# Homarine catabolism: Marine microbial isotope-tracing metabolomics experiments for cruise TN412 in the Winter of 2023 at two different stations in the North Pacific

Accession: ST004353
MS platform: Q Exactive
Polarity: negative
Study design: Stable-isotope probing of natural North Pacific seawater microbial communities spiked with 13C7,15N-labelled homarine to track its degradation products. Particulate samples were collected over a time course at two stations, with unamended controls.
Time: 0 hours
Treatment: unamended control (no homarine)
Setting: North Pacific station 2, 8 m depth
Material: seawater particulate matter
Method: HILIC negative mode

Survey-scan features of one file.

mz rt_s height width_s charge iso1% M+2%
88.003 5 4.5e5 4 - - -
159.067 5 4.3e5 6 - - -
154.061 5 3.8e5 4 - - -
100.039 5 2.8e5 6 - - -
227.056 5 1.1e5 5 - - -
135.944 8 4.7e5 12 - - -
420.864 8 3.5e5 13 - - -
648.118 9 4.4e5 7 - - -
230.936 9 4.2e5 42 - - -
621.814 9 3.1e5 6 - - -
792.242 9 2.8e5 13 - - -
767.750 9 2.6e5 5 - - -
527.330 9 2.4e5 17 - - -
816.084 9 1.5e5 8 - - -
602.307 9 1.4e5 7 - - -
102.989 9 1.1e5 17 - - -
860.047 9 4.3e5 11 - - -
813.735 9 2.8e5 15 - - -
674.798 9 2.6e5 15 - - -
454.352 9 2.4e5 17 - - -
537.832 9 2.3e5 6 - - -
790.072 9 1.9e5 4 - - -
760.753 10 4.1e5 15 - - -
661.452 10 2.6e5 7 - - -
684.109 10 2.3e5 13 - - -
315.402 10 1.9e5 16 - - -
205.159 10 1.8e5 18 - - -
727.779 10 1.8e5 10 - - -
495.842 10 1.6e5 5 - - -
752.766 10 1.6e5 6 - - -
356.904 11 2.2e5 24 - - -
754.751 11 1.7e5 11 - - -
724.773 11 1.7e5 11 - - -
704.107 11 1.5e5 20 - - -
817.399 11 1.1e5 5 - - -
643.798 12 4.5e5 17 - - -
378.886 12 3.8e5 20 - - -
732.427 12 3.6e5 8 - - -
749.761 12 3.0e5 15 - - -
697.107 12 2.3e5 11 - - -
826.730 12 2.2e5 15 - - -
663.807 12 2.0e5 16 - - -
780.760 12 1.7e5 19 - - -
548.828 12 1.7e5 13 - - -
568.833 12 1.6e5 23 - - -
402.372 12 1.3e5 8 - - -
123.901 12 1.1e5 7 - - -
682.124 12 9.8e4 15 - - -
123.017 12 8.9e4 10 - - -
754.418 13 3.0e5 11 - - -
845.224 13 2.4e5 12 - - -
719.430 13 1.7e5 15 - - -
747.789 13 1.3e5 15 - - -
207.953 13 1.2e5 7 - - -
442.865 14 3.2e5 26 - - -
295.405 15 4.4e5 22 - - -
803.070 15 1.2e5 10 3 96 -
772.746 17 2.5e5 11 - - -
256.236 17 1.2e5 26 - - -
154.087 17 7.5e4 10 - - -
91.021 18 2.1e5 81 - - -
758.753 18 2.1e5 17 - - -
124.001 18 1.6e5 39 - - -
838.391 18 1.3e5 5 - - -
864.717 18 1.3e5 24 - - -
76.987 19 1.2e5 23 - - -
72.008 19 1.1e5 8 - - -
80.916 19 9.3e4 5 - - -
61.027 20 9.8e4 55 - - -
269.928 20 8.7e4 4 - - -
123.945 20 7.4e4 9 - - -
283.265 21 4.4e5 132 - - -
167.960 21 7.4e4 7 - - -
134.071 23 1.8e5 19 - - -
86.024 24 2.7e5 27 - - -
95.024 24 2.0e5 8 - - -
138.066 24 1.6e5 10 - - -
69.008 24 1.1e5 25 - - -
349.390 24 9.1e4 11 - - -
114.019 24 7.2e4 20 - - -
145.051 25 4.3e5 20 - - -
121.051 25 4.2e5 9 - - -
131.035 25 3.0e5 20 - - -
159.067 25 2.6e5 11 - - -
171.067 25 2.3e5 13 - - -
146.071 25 1.9e5 16 - - -
144.056 25 1.7e5 5 - - -
177.078 25 1.6e5 17 - - -
189.078 25 1.4e5 30 - - -
116.024 25 1.3e5 16 - - -
175.062 25 1.2e5 20 - - -
172.062 25 1.2e5 21 - - -
94.029 25 1.1e5 18 - - -
216.089 25 7.1e4 5 - - -
146.035 25 7.1e4 8 - - -
110.043 25 6.1e4 6 - - -
61.017 26 2.6e5 10 - - -
90.009 26 1.8e5 14 - - -
89.013 26 1.2e5 14 - - -
173.083 26 1.1e5 20 - - -
125.035 26 9.3e4 12 - - -
187.062 26 6.8e4 7 - - -
96.008 26 6.1e4 5 - - -
100.039 28 1.1e5 20 - - -
122.035 29 2.9e5 18 - - -
66.009 29 2.9e5 11 - - -
148.051 29 2.7e5 20 - - -
93.008 29 1.6e5 24 - - -
67.029 29 1.6e5 16 - - -
149.046 29 1.2e5 17 - - -
121.040 29 1.1e5 19 - - -
119.060 29 1.1e5 19 - - -
198.078 29 1.0e5 15 - - -
158.046 29 9.2e4 12 - - -
165.077 29 9.1e4 9 - - -
661.451 30 8.6e4 15 - - -
214.080 31 1.9e5 24 - - -
114.935 31 7.6e4 20 - - -
72.008 32 6.6e4 5 - - -
154.087 33 7.8e4 17 - - -
792.242 34 1.2e5 12 - - -
104.024 34 8.7e4 7 - - -
146.979 34 6.0e4 9 - - -
61.115 35 2.1e5 42 - - -
621.815 35 1.4e5 17 - - -
167.960 35 6.9e4 49 - - -
184.062 35 6.9e4 8 - - -
454.352 37 1.1e5 23 - - -
315.402 39 1.1e5 20 - - -
184.007 39 7.3e4 19 - - -
473.283 40 8.2e4 7 - - -
215.009 40 6.8e4 25 - - -
417.976 40 6.2e4 9 - - -
211.912 42 6.3e4 6 - - -
214.081 43 1.9e5 21 - - -
897.705 43 1.0e5 10 - - -
118.941 44 7.0e4 10 - - -
269.928 44 6.0e4 9 - - -
61.002 45 3.0e5 8 - - -
284.268 45 1.1e5 47 - - -
133.040 46 8.3e4 14 - - -
200.094 46 7.4e4 7 - - -
138.019 46 6.3e4 43 - - -
114.935 47 5.6e4 17 - - -
732.428 47 6.9e4 15 - - -
119.060 48 7.0e4 8 - - -
212.132 49 6.4e4 25 - - -
81.014 49 4.5e4 10 - - -
643.797 52 7.4e4 5 - - -
749.761 52 6.9e4 7 - - -
63.999 53 7.9e4 190 - - -
548.829 53 6.2e4 7 - - -
61.017 54 3.1e5 9 - - -
154.087 54 6.0e4 23 - - -
655.289 55 6.6e4 11 - - -
389.877 55 6.3e4 5 - - -
72.008 55 5.9e4 28 - - -
137.940 57 7.8e4 48 - - -
61.017 58 4.4e5 4 - - -
686.277 58 1.3e5 7 - - -
123.970 58 8.9e4 21 - - -
211.912 58 6.5e4 10 - - -
61.998 58 1.2e5 46 - - -
114.935 58 4.5e4 6 - - -
89.023 59 5.3e4 6 - - -
336.328 61 1.1e5 27 - - -
121.040 62 8.7e4 22 - - -
633.796 63 5.5e4 10 - - -
312.012 64 1.1e5 72 - - -
199.170 64 5.2e4 8 - - -
417.976 64 5.1e4 15 - - -
171.138 64 4.3e4 14 - - -
183.067 65 8.0e4 10 - - -
199.073 65 7.1e4 13 - - -
61.036 65 6.0e4 11 - - -
580.813 65 5.3e4 21 - - -
188.057 65 5.0e4 12 - - -
142.040 66 9.8e4 7 - - -
133.040 66 8.8e4 18 - - -
108.039 66 8.6e4 6 - - -
191.093 66 7.5e4 20 - - -
204.088 66 7.4e4 5 - - -
158.046 66 7.2e4 22 - - -
146.035 66 6.9e4 16 - - -
95.060 66 6.6e4 14 - - -
147.030 66 5.6e4 10 - - -
115.029 66 5.1e4 6 - - -
211.073 66 4.6e4 13 - - -
243.100 66 4.2e4 9 - - -
121.059 66 4.1e4 7 - - -
707.769 67 5.1e4 9 - - -
164.046 68 7.7e4 11 - - -
158.072 68 6.9e4 12 - - -
109.051 68 6.0e4 14 - - -
120.019 68 5.4e4 14 - - -
93.045 68 5.3e4 16 - - -
201.089 68 4.9e4 8 - - -
117.020 68 4.3e4 7 - - -
140.046 69 6.1e4 9 - - -
187.073 69 5.6e4 15 - - -
61.017 69 3.7e5 6 - - -
213.074 69 1.8e5 15 - - -
377.983 69 1.0e5 80 - - -
125.035 69 9.4e4 6 - - -
203.093 69 5.9e4 14 - - -
151.062 69 5.2e4 17 - - -
138.030 69 4.6e4 17 - - -
226.995 69 4.2e4 6 - - -
108.019 70 1.6e5 12 - - -
148.062 70 8.3e4 14 - - -
185.083 71 1.1e5 9 - - -
84.019 71 7.6e4 18 - - -
135.030 71 6.5e4 10 - - -
123.067 71 6.3e4 16 - - -
127.050 71 5.4e4 9 - - -
239.140 71 4.6e4 5 - - -
150.030 71 4.6e4 9 - - -
196.063 71 4.6e4 9 - - -
228.089 71 4.3e4 15 - - -
560.816 73 7.4e4 17 - - -
170.996 73 4.8e4 10 - - -
339.200 74 7.9e4 23 - - -
165.040 74 5.7e4 9 - - -
643.798 75 6.9e4 4 - - -
325.185 76 2.6e5 23 1 26 -
767.414 76 8.4e4 17 - - -
80.916 76 6.6e4 18 - - -
146.965 76 4.2e4 10 - - -
426.968 78 8.1e4 13 - - -
508.837 78 4.1e4 7 - - -
311.169 79 3.4e5 15 - - -
298.943 79 3.1e5 7 - - -
174.067 79 6.1e4 18 - - -
122.071 79 5.7e4 6 - - -
614.801 79 4.7e4 6 - - -
101.988 79 4.4e4 10 - - -
297.153 80 2.2e5 15 - - -
365.061 80 6.8e4 8 - - -
120.019 80 5.2e4 5 - - -
351.045 80 2.0e5 8 - - -
312.172 81 6.8e4 15 - - -
135.970 81 4.9e4 6 - - -
267.144 82 7.0e4 9 - - -
719.764 82 4.4e4 7 - - -
301.048 83 1.3e5 6 - - -
210.078 83 8.6e4 6 - - -
263.132 83 5.4e4 5 - - -
227.202 84 2.0e5 15 - - -
315.064 84 6.9e4 8 - - -
251.202 84 6.4e4 12 - - -
253.218 84 5.2e4 11 - - -
61.001 85 4.2e5 9 - - -
225.186 85 1.3e5 12 - - -
287.033 85 9.3e4 6 - - -
273.186 85 7.6e4 14 - - -
281.249 85 6.7e4 27 - - -
239.129 85 6.5e4 7 - - -
228.205 85 6.0e4 5 - - -
269.213 85 4.7e4 4 - - -
309.171 86 2.5e5 8 - - -
247.170 86 1.9e5 12 - - -
387.170 86 6.9e4 5 - - -
95.979 87 7.0e4 10 - - -
239.140 87 6.4e4 12 - - -
359.223 87 5.8e4 9 - - -
237.036 88 1.5e5 6 - - -
221.155 88 6.4e4 9 - - -
213.186 88 4.2e4 8 - - -
139.050 88 4.0e4 12 - - -
199.170 89 3.4e5 10 - - -
289.181 89 1.1e5 10 - - -
248.582 89 7.9e4 21 - - -
125.071 90 6.8e4 6 - - -
80.916 90 4.8e4 9 - - -
236.105 90 4.8e4 5 - - -
123.055 91 4.6e5 13 - - -
107.043 91 4.4e5 16 - - -
123.019 91 5.8e4 18 - - -
78.918 91 4.2e4 7 - - -
191.057 91 4.1e4 6 - - -
248.080 91 2.4e5 19 - - -
214.081 91 2.1e5 45 - - -
185.154 91 7.6e4 10 - - -
329.128 91 6.1e4 6 - - -
212.133 91 5.8e4 20 - - -
283.638 91 5.7e4 32 - - -
507.837 91 5.5e4 6 - - -
211.278 91 5.3e4 5 - - -
212.018 92 6.7e4 53 - - -
119.010 92 5.8e4 4 - - -
162.982 93 2.0e5 5 - - -
118.991 93 1.4e5 5 - - -
61.027 93 7.8e4 47 - - -
96.044 93 4.9e4 10 - - -
169.051 94 1.1e5 19 - - -
174.067 94 9.1e4 22 - - -
172.070 94 6.0e4 29 - - -
89.023 94 5.3e4 7 - - -
283.630 94 5.3e4 12 - - -
171.138 95 4.2e5 12 - - -
377.234 95 5.0e4 7 - - -
131.060 95 4.3e4 7 - - -
209.095 96 4.7e5 6 - - -
211.912 96 1.0e5 13 - - -
148.112 96 5.2e4 26 - - -
225.113 97 6.5e4 4 - - -
212.235 98 7.6e4 15 - - -
173.118 98 7.5e4 6 - - -
103.029 98 5.4e4 16 - - -
165.040 98 5.2e4 5 - - -
107.049 98 4.8e4 16 - - -
135.038 98 4.3e4 9 - - -
61.998 99 1.0e5 39 - - -
204.089 99 1.0e5 18 - - -
137.046 99 7.3e4 27 - - -
61.004 99 6.5e4 17 - - -
132.019 99 6.3e4 9 - - -
205.073 99 6.1e4 19 - - -
134.054 99 5.9e4 15 - - -
218.105 100 6.5e4 24 - - -
239.105 100 6.1e4 14 - - -
274.049 100 9.0e4 7 - - -
179.057 100 6.9e4 15 - - -
80.916 100 5.3e4 7 - - -
199.098 100 5.1e4 8 - - -
73.016 100 4.8e4 6 - - -
149.054 100 4.7e4 15 - - -
151.050 100 4.3e4 5 - - -
72.008 101 7.6e4 32 - - -
177.091 102 2.0e5 7 - - -
507.836 102 6.8e4 14 - - -
89.042 102 4.4e4 8 - - -
281.249 102 4.1e4 11 - - -
122.035 103 4.6e5 19 - - -
61.001 103 4.0e5 120 - - -
108.019 103 2.7e5 13 - - -
108.056 103 2.5e5 25 - - -
67.029 103 2.4e5 18 - - -
69.008 103 2.1e5 12 - - -
99.019 103 1.6e5 24 - - -
104.024 103 1.5e5 14 - - -
160.062 103 1.4e5 25 - - -
119.024 103 1.4e5 24 - - -
113.035 103 9.2e4 23 - - -
149.082 103 7.9e4 20 - - -
166.061 103 7.4e4 22 - - -
115.050 103 7.4e4 7 - - -
139.050 103 7.3e4 17 - - -
137.071 103 7.1e4 24 - - -
147.030 103 6.7e4 33 - - -
239.140 103 6.6e4 48 - - -
112.039 103 6.4e4 13 - - -
96.044 103 6.0e4 7 - - -
112.050 103 5.2e4 9 - - -
178.062 103 5.1e4 16 - - -
99.055 103 5.0e4 13 - - -
110.035 104 4.7e5 18 - - -
124.051 104 4.3e5 18 - - -
95.024 104 3.8e5 25 - - -
65.997 104 3.1e5 15 - - -
175.062 104 2.8e5 19 - - -
177.078 104 2.8e5 18 - - -
134.071 104 2.6e5 17 - - -
135.067 104 2.4e5 18 - - -
189.078 104 2.0e5 19 - - -
76.987 104 1.8e5 32 - - -
114.019 104 1.6e5 8 - - -
162.078 104 1.6e5 20 - - -
158.046 104 1.4e5 8 - - -
165.077 104 1.4e5 13 - - -
183.067 104 1.3e5 18 - - -
216.089 104 1.3e5 11 - - -
173.046 104 1.3e5 16 - - -
84.044 104 1.3e5 29 - - -
125.035 104 1.2e5 33 - - -
185.083 104 1.1e5 16 - - -
191.093 104 1.1e5 12 - - -
188.094 104 9.9e4 6 - - -
142.040 104 8.5e4 52 - - -
230.105 104 7.7e4 13 - - -
199.073 104 7.4e4 31 - - -
138.030 104 7.0e4 29 - - -
176.094 104 6.1e4 16 - - -
191.057 104 5.5e4 8 - - -
240.089 104 4.8e4 5 - - -
97.003 104 4.4e4 7 - - -
72.992 104 4.1e4 8 - - -
157.051 105 4.7e5 18 1 10 -
171.067 105 4.7e5 20 - - -
159.067 105 4.4e5 19 - - -
143.107 105 3.7e5 9 1 17 -
90.009 105 3.5e5 15 - - -
138.066 105 3.4e5 17 - - -
107.024 105 3.2e5 19 - - -
144.056 105 3.1e5 16 - - -
162.067 105 3.0e5 19 - - -
319.140 105 2.7e5 8 1 21 -
172.062 105 2.5e5 18 - - -
119.060 105 2.0e5 7 - - -
161.083 105 2.0e5 14 - - -
